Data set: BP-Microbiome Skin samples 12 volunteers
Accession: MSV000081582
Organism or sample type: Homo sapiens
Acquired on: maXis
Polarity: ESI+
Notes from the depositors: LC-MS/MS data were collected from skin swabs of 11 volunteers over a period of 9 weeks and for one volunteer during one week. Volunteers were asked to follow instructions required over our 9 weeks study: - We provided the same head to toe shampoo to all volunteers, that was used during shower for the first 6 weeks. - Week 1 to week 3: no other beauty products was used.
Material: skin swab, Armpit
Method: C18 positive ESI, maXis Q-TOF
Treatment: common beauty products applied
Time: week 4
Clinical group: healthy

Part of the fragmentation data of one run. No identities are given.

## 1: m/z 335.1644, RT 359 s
290.1890 100
307.8627 100
89.0585 93
331.2084 80
217.1925 76
173.1510 75
295.1678 62
256.1129 60
292.8806 58
168.0594 29

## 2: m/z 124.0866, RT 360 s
124.0860 100
107.0611 16

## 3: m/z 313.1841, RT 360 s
149.0834 100
297.2375 81
121.0995 80
168.0377 80
82.0275 77
253.2089 77
274.0997 71
179.1450 68
256.0842 63
254.9498 56
221.1891 55
131.0981 51
297.3027 51
159.0354 41
231.2434 8

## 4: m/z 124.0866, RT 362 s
124.0864 100
124.0352 33
123.0962 30
123.0815 13
123.0481 11

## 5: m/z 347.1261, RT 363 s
347.1249 100
180.0561 52
324.7822 50
310.3056 49
305.2176 48
132.9872 47
269.2505 47
135.1115 46
139.0916 46
162.0706 46
161.0170 44
345.1465 44
328.3178 40
207.1142 36
345.1827 35
230.1353 34
302.0171 30
165.0859 30
292.2652 26
194.8454 25
261.1383 25
293.2209 25

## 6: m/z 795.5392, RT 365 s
795.5359 100
200.9612 55
220.9912 48
365.1263 47
337.1061 46
521.2171 44
294.1442 44
556.9686 44
508.0897 42
147.0106 40
399.1754 39
717.0237 39
117.0886 38
793.0564 38
350.1466 37
498.3551 35
665.2842 35
793.5330 35
392.8972 34
699.3026 34
792.3903 34
464.0980 32
519.0636 32
705.0337 32
547.3323 31
565.9652 31
735.3062 31
233.0517 29

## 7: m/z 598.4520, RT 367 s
157.1232 100
598.4453 65
581.4083 42
99.0789 36
115.0754 36
541.1464 36
356.1951 32
577.4730 32
142.9442 31
595.3801 31
175.1370 30
499.0703 30
115.9621 29
163.0745 29
344.8996 29
281.0183 29
535.0181 27
578.0703 27
289.9591 26
481.0680 26
216.1832 23
291.2163 23
460.0006 23
177.1474 23
255.2423 23
582.4329 23
220.0202 22
242.2727 22

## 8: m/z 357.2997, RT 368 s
165.1244 100
247.2370 96
133.0309 94
119.0890 85
244.1079 81
316.0966 81
288.8634 78
163.1440 75
186.9171 75
203.1287 75
143.0845 72
299.1638 68
297.3079 67
296.2894 63
212.0383 57
265.2503 56
339.2927 56
263.1921 54
355.1791 53
129.9310 47
342.6660 44
355.2353 12
201.0009 8

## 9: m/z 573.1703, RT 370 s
573.1709 100
232.1271 32
351.2113 29
363.1769 27
320.6862 23
380.8588 23
552.1984 23
219.0922 22
436.7418 21
475.9712 21
107.9660 20
120.9859 20
199.1814 19
503.0257 19
129.0916 18
242.2818 18
318.2028 18
286.9137 18
512.3510 18
251.1427 17
377.2633 17
343.2253 15
539.1224 15
430.9492 14
289.8540 14
302.8953 13
371.1530 13
569.5273 13

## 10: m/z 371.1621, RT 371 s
371.1647 100
268.2671 40
353.2670 38
353.1885 36
153.1300 35
99.0373 34
133.0836 34
229.1414 34
269.2637 34
95.0876 31
313.0361 30
315.1922 28
167.0816 27
286.0524 27
139.0776 26
193.0571 25
137.1317 24
183.8019 23
238.9916 23
354.3401 23
184.1497 22
92.0568 20
347.1994 20
349.0279 20
231.1559 19
329.2578 19
276.2598 18
336.3293 16

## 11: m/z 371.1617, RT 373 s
371.1597 100
346.2241 27
130.0669 23
104.1036 22
283.2855 22
106.0742 20
353.2671 20
186.0294 19
369.2980 19
151.1465 18
227.1298 18
237.8621 17
328.2271 17
369.1682 17
232.9122 16
144.1207 16
282.3026 16
253.1472 15
186.9958 15
329.1985 15
94.0646 14
327.1908 14
337.2523 14
330.2218 14
335.2548 14
328.1971 13
355.2876 13
346.3185 11

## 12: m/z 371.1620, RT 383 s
371.1595 100
89.0548 68
243.2916 55
369.1604 54
107.0715 53
269.2702 50
369.2368 47
184.0688 45
193.1178 45
91.0563 42
307.8803 42
216.8880 41
177.0282 40
337.1828 40
336.3219 34
310.3092 32
221.2070 30
328.1982 29
353.9585 25
354.3476 20
169.0712 12
355.3137 12
268.8724 5

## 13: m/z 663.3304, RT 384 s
661.4530 100
281.0147 40
384.2842 35
327.0828 35
543.3864 34
267.1346 32
456.8974 32
267.0956 31
546.2771 31
227.1267 30
190.1240 30
399.2310 27
221.1301 26
349.2507 26
622.9811 26
485.3105 25
660.5142 25
643.4446 25
168.0363 24
243.9121 24
296.1762 24
337.1135 24
398.8538 24
460.8320 23
385.1498 23
133.0813 22
276.0946 22
443.1461 22

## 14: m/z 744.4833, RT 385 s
287.0383 100
536.0206 88
188.0220 85
403.1290 77
569.2711 77
394.2461 76
87.0422 74
735.9587 74
193.1206 68
176.0562 64
615.6251 64
736.0558 61
617.3130 58
495.2670 57
233.0608 56
533.3132 56
649.4707 54
406.9216 52
516.8831 52
473.7880 51
644.4919 51
304.2635 50
498.8701 50
133.0836 49
263.0307 49
704.9442 49
140.9028 48
221.1479 46

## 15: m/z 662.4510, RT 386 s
662.4478 100
620.4286 26
659.0693 22
516.1287 20
640.3675 20
173.0936 20
429.1890 19
617.9328 19
157.1161 18
205.1365 18
545.3809 18
371.2296 18
495.3157 18
619.0628 18
183.1369 18
603.0779 17
312.3050 16
619.4052 16
163.1506 16
191.1093 16
291.2263 15
336.6867 15
658.8499 15
660.4224 15
281.1315 14
434.3150 14
227.2001 14
355.2388 14

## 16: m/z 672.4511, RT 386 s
371.1607 100
129.0397 66
417.7516 65
373.2893 63
672.4429 63
147.0999 57
217.1809 54
300.2614 54
529.2034 53
123.1117 49
311.2941 49
577.4344 48
191.1066 47
275.1870 46
454.0508 45
417.2764 43
321.7587 42
527.2252 42
253.1915 41
415.0419 41
241.2125 40
372.1609 39
612.1184 39
177.1181 38
306.8453 38
395.2730 36
442.9286 35
451.1792 35

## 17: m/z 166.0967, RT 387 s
166.0943 100
125.9895 56
143.9989 44
124.0860 43
101.0135 34
120.0830 31
148.0900 26
139.1315 23
140.9995 19
151.1048 12

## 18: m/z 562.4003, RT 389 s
562.3999 100
482.3545 18
231.0802 16
127.1452 15
516.8105 14
106.0393 14
411.6912 13
484.7237 12
80.9472 12
196.9405 12
243.1520 12
434.0247 12
465.1477 11
541.4001 11
288.9138 11
333.1903 11
277.1393 10
322.9398 10
341.9851 10
552.0347 10
145.1222 10
378.8208 10
366.0578 10
560.3298 10
387.2867 9
499.3362 9
448.2786 9
333.8002 9

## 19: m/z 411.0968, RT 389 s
239.1574 100
203.0519 73
133.0835 61
395.2649 57
130.0464 54
364.0069 54
170.0496 52
177.0069 51
409.1179 50
409.3792 50
133.1064 49
346.7956 49
393.3228 49
162.1288 48
216.0690 48
135.1231 47
95.0872 46
147.0154 45
372.0840 45
267.1183 44
173.1379 43
141.0703 41
371.8962 41
371.1629 41
109.1030 39
269.2440 38
253.1597 37
355.1862 35

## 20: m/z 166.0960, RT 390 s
166.0955 100
124.0898 41
120.0805 18
85.9606 17
131.0367 15
148.0876 14
149.0737 14
125.0670 13
148.0343 12
113.9055 11
107.0570 11
125.9846 8
121.8511 8
128.0007 8

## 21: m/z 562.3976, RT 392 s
562.4006 100
287.2402 27
205.1933 20
301.1401 19
380.9594 19
531.5056 19
405.2628 18
314.8956 17
368.1105 17
346.8029 17
433.1967 16
242.2847 16
135.0814 14
391.2438 14
249.1336 14
127.0735 14
425.0352 14
543.3860 14
560.4265 14
278.0632 13
491.9189 13
450.1997 12
386.1724 12
556.0538 12
358.8859 11
502.2454 11
415.2765 11
389.2489 11

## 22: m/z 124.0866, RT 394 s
124.0867 100
84.1055 3

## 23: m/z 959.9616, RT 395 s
959.9559 100
661.4636 92
662.4800 62
339.2261 54
387.1378 52
577.3383 52
504.1628 47
521.3257 46
307.1550 45
795.3416 45
829.5002 44
914.4556 44
719.4260 43
395.2766 42
575.2672 42
660.3093 41
921.0498 40
345.2350 39
485.2970 39
509.2012 39
281.1345 38
367.1919 37
457.2200 37
811.9374 37
501.2702 36
594.3077 36
657.2021 35
658.4156 35

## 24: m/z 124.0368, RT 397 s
124.0354 100
112.1535 54

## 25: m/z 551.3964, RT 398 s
219.0010 100
276.1508 92
549.3433 92
190.0390 83
239.1637 83
450.2711 83
133.0858 82
188.0983 82
117.0864 81
133.1088 81
179.1185 79
175.0956 78
198.1335 78
385.1701 78
153.0538 77
495.2296 77
532.0010 77
177.1128 75
301.2715 75
289.1674 74
494.9308 73
399.2611 71
461.7671 71
544.3739 71
549.3806 71
458.7987 70
462.2798 69
546.8488 69

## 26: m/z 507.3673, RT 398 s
89.0605 100
117.0908 89
498.8545 80
417.2369 65
295.6942 62
491.3729 59
232.1544 58
243.1708 57
254.1508 57
501.3385 57
197.1275 56
221.1272 56
379.1810 54
455.8232 54
265.1694 53
295.1065 53
487.3755 53
95.0485 52
159.1183 52
228.2366 50
239.1515 50
261.2092 50
406.2443 50
500.3588 50
177.1114 48
490.3471 48
210.1090 48
257.2426 48

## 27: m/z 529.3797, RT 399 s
523.3526 100
385.1797 81
89.0634 80
527.3576 74
354.1756 66
398.2547 62
428.2506 57
520.8698 57
521.3594 57
413.2681 57
102.0631 56
198.1140 56
383.1979 56
512.3512 54
85.1003 53
243.1584 52
335.7426 52
343.2364 52
509.3992 52
305.2283 51
523.8463 51
133.0842 50
456.2859 49
522.3707 49
202.8680 48
221.0918 48
508.8072 48
210.1148 46

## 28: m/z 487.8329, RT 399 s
177.1083 100
476.8446 91
479.8213 80
133.0836 66
477.3456 60
254.1382 57
479.3164 50
89.0584 39
313.7400 39
111.0761 38
146.0962 38
243.1475 38
275.2498 36
142.0970 36
188.0330 36
210.1135 35
265.1662 35
91.0753 33
315.2488 33
155.0993 33
221.1362 32
480.3253 32
226.9560 32
485.8575 32
298.9539 31
266.1706 30
338.7471 30
199.1170 29

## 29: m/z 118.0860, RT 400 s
118.0865 100
115.8679 10

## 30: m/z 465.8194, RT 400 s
133.0866 100
89.0592 96
454.8227 83
457.3058 79
221.1405 67
177.1116 64
457.8124 53
254.1424 51
232.1303 51
362.2293 40
362.7167 40
455.3261 39
334.1999 36
458.3086 34
210.1187 32
373.2149 31
272.1910 30
102.0719 29
183.7830 28
243.1476 28
463.3065 27
459.2842 26
335.7607 26
291.7354 25
234.9340 24
375.1947 24
377.2147 24
200.0633 24

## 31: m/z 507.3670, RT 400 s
177.1108 100
89.0602 94
291.7275 84
133.0898 67
501.3361 63
468.3172 50
414.7503 49
109.1072 49
243.9183 49
232.1301 46
169.0479 45
155.0968 42
274.1788 42
283.1749 42
301.2784 42
357.7835 40
199.1225 40
247.2297 40
499.3537 40
333.2086 39
498.8612 38
505.3199 38
288.1541 37
433.2005 37
505.2529 36
259.2626 36
377.2125 36
197.1442 35

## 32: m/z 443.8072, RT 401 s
435.2922 100
89.0588 89
177.1156 82
133.0845 75
276.1573 74
432.8183 70
385.1798 66
435.7927 55
85.0995 45
351.1975 45
114.1453 43
188.1053 40
301.2767 37
433.9227 37
243.1528 35
407.3306 35
102.0671 35
210.1175 35
348.7197 35
178.1116 34
314.2411 34
351.2228 33
232.1308 32
305.7249 32
341.2063 32
436.2807 32
437.2338 32
90.0639 31

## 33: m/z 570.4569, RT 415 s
570.4557 100
553.4275 50
221.1390 48
133.0911 41
102.0711 40
371.2297 40
173.1563 39
327.1995 35
223.1508 33
89.0567 32
374.9850 31
507.2568 30
97.0983 30
279.1186 27
421.3388 27
399.2470 26
339.1826 26
321.2027 25
406.7332 24
424.7078 24
568.4178 24
376.7539 24
99.0907 23
462.7758 23
106.9502 22
385.2007 22
328.1983 22
451.2552 22

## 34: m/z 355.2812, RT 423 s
355.2789 100
117.0714 32
233.0731 32
111.0657 28
226.9561 22
131.0892 22
331.3100 20
175.1449 19
214.1915 19
290.2740 18
341.7172 18
313.2949 17
254.2175 16
338.3521 16
353.7269 16
297.0460 15
349.3104 14
221.0445 14
257.2278 14
332.3131 13
330.8796 13
147.0903 6

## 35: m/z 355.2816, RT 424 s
355.2801 100
190.1488 25
332.3040 19
331.3038 18
179.0176 18
211.7953 17
115.0883 16
151.0732 16
285.1825 16
84.0874 15
97.1023 15
131.0892 15
191.1452 15
315.1573 14
197.2198 14
313.2756 14
330.8725 14
353.3010 13
238.9426 12
158.0095 12
211.0842 11
353.1702 11
215.2636 10
287.1565 10
213.1368 9
183.1478 9
315.3443 9
216.2330 7

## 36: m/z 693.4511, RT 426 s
693.4567 100
691.3679 25
164.1017 24
124.0776 24
623.3885 24
176.0616 23
654.2914 23
175.1501 22
327.1909 22
222.1394 20
397.2042 20
99.0789 19
311.2905 19
507.3063 19
571.4458 19
385.8097 17
416.8138 17
320.1812 16
547.3327 16
662.7184 16
359.2404 15
337.1101 15
389.0652 15
407.2467 15
441.8418 15
453.8816 14
648.4012 14
293.1259 14

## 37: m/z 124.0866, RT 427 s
124.0864 100
124.0354 36
123.0928 20
123.0434 8
123.9447 8
123.9624 4
124.1351 2

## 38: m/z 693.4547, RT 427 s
693.4529 100
311.2943 53
446.2566 43
131.0686 42
243.1211 41
406.1801 40
414.2039 40
153.1964 38
200.0802 38
312.3120 38
555.9230 38
177.1102 37
367.0779 37
187.1480 35
677.6830 33
691.3781 33
691.4503 33
612.4528 32
238.1656 32
528.3805 32
690.3256 32
337.1062 31
133.0836 30
419.2562 30
493.8567 30
674.0294 29
184.0769 28
372.7517 28

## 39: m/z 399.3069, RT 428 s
399.3060 100
137.8939 31
117.0907 29
328.1981 28
344.1575 27
295.9914 26
101.0394 25
281.0880 25
85.0984 25
109.1009 23
271.1981 22
397.3781 22
191.1504 22
296.2890 19
162.0529 18
397.1987 18
338.1470 17
129.0802 16
341.1768 15
192.9134 15
359.8280 15
287.1527 12

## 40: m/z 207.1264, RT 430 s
207.1257 100
166.0989 52
150.0632 52
148.0827 44
197.0967 40
165.1192 35

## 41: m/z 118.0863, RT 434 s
118.0879 100
101.0215 5

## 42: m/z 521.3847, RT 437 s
500.5099 100
221.1390 99
115.1116 97
349.7971 88
407.2626 87
176.0720 83
512.8598 83
378.2911 82
414.7660 82
85.1021 79
481.0023 78
298.1638 76
383.8246 76
513.3721 76
513.8776 76
499.2565 75
89.0587 74
333.1796 74
406.2322 74
490.8529 74
99.1145 72
245.1369 72
161.1458 70
237.1421 70
515.3497 70
310.7577 68
343.2216 68
507.3687 68

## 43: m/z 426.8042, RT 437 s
159.1333 100
157.1266 87
325.3307 87
233.1731 84
355.2126 83
99.0828 82
221.1361 82
235.1626 82
114.9858 69
125.0315 67
167.0560 65
175.1316 65
211.2082 64
167.8199 63
330.1964 61
206.1371 60
311.2906 55
81.0349 54
216.9232 52
177.1234 49
279.1219 49
295.1919 47
167.0380 43
408.3384 43
101.0614 42
158.1194 42
292.9760 39
386.2782 39

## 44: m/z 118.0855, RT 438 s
118.0877 100
100.1105 11
95.8176 11

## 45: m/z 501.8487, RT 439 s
102.0692 100
384.7309 91
441.2319 85
382.2491 82
116.0156 80
89.0595 78
375.1968 78
419.3704 76
225.1031 74
442.2304 74
309.9313 73
463.2764 73
245.0467 72
269.0323 70
378.3377 70
494.3342 70
165.9889 68
256.8900 68
390.8630 68
483.3684 68
369.1453 64
265.1662 62
290.1317 62
376.9123 61
419.2157 61
500.0699 61
248.1684 59
133.0878 58

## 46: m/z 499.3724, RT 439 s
493.3307 100
285.2780 74
384.2205 67
461.3787 67
133.0843 65
144.0777 58
493.8247 58
177.1076 56
327.2124 55
261.1611 54
490.8639 52
198.1141 50
243.1522 50
188.1012 48
154.8717 48
145.1224 47
91.0621 46
133.0607 46
221.0829 46
397.2517 46
493.4330 46
221.1421 43
265.1565 43
392.7399 43
125.0315 40
210.1154 40
417.1872 40
333.1906 38

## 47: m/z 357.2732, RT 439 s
117.0913 100
115.1123 36
97.0963 35
325.1049 34
162.0530 33
215.1672 31
163.0744 31
234.1759 31
247.2391 31
173.1615 29
355.2807 28
355.3130 27
355.3332 26
175.1326 26
338.3409 26
283.1516 25
332.3036 25
112.0609 24
226.2139 24
251.2153 24
99.8819 23
274.0176 23
115.0732 22
355.3249 22
263.0114 21
181.1569 20
233.1671 20
321.2383 19

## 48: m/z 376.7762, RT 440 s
115.1138 100
82.0383 79
331.2050 65
117.0894 63
347.2661 62
81.0331 55
173.1642 55
361.3382 55
129.0171 53
148.0078 52
241.9571 52
287.1259 51
307.1344 50
336.1470 50
347.1734 47
231.2043 43
99.0808 41
220.1145 41
301.2060 39
317.1930 39
279.2382 38
343.2069 38
369.2598 34

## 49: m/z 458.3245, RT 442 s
232.1241 100
361.3307 74
308.2328 71
308.7216 66
351.1995 66
449.3045 65
264.2638 62
254.1445 61
223.1270 58
151.0110 57
117.0886 56
422.3554 56
98.1235 52
243.1428 52
147.0517 51
289.1640 48
427.7694 47
133.0863 46
97.0983 45
177.1181 45
313.2050 45
329.3084 45
341.2065 44
254.0526 43
353.9025 40
327.2411 39
456.3453 39
329.1822 38

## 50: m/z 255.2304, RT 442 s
219.2129 100
255.2329 91
85.1058 67
120.0802 63
111.0761 59
120.9859 59
135.1185 59
143.1034 58
196.1129 58
111.1152 56
107.9640 53
227.9754 52
121.0953 51
239.1484 51
199.1618 50
149.1283 49
115.0690 47
139.1105 46
167.1485 43
179.9096 43
154.1329 42
163.1455 41
229.9516 38
138.9089 37
237.2138 36
220.2442 35
232.9759 32
97.0591 29

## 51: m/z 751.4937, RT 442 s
751.4954 100
311.3021 12
264.8426 11
526.2853 10
353.1887 9
312.3066 8
160.9970 8
215.1643 8
221.1361 8
336.8436 7
133.0836 7
470.8374 7
134.0876 7
243.8160 7
416.7974 7
381.7284 7
536.9554 7
303.1930 6
465.2466 6
747.4742 6
547.8675 6
613.4225 6
746.4147 6
87.0460 6
203.0464 5
255.1247 5
297.8825 5
605.4040 5
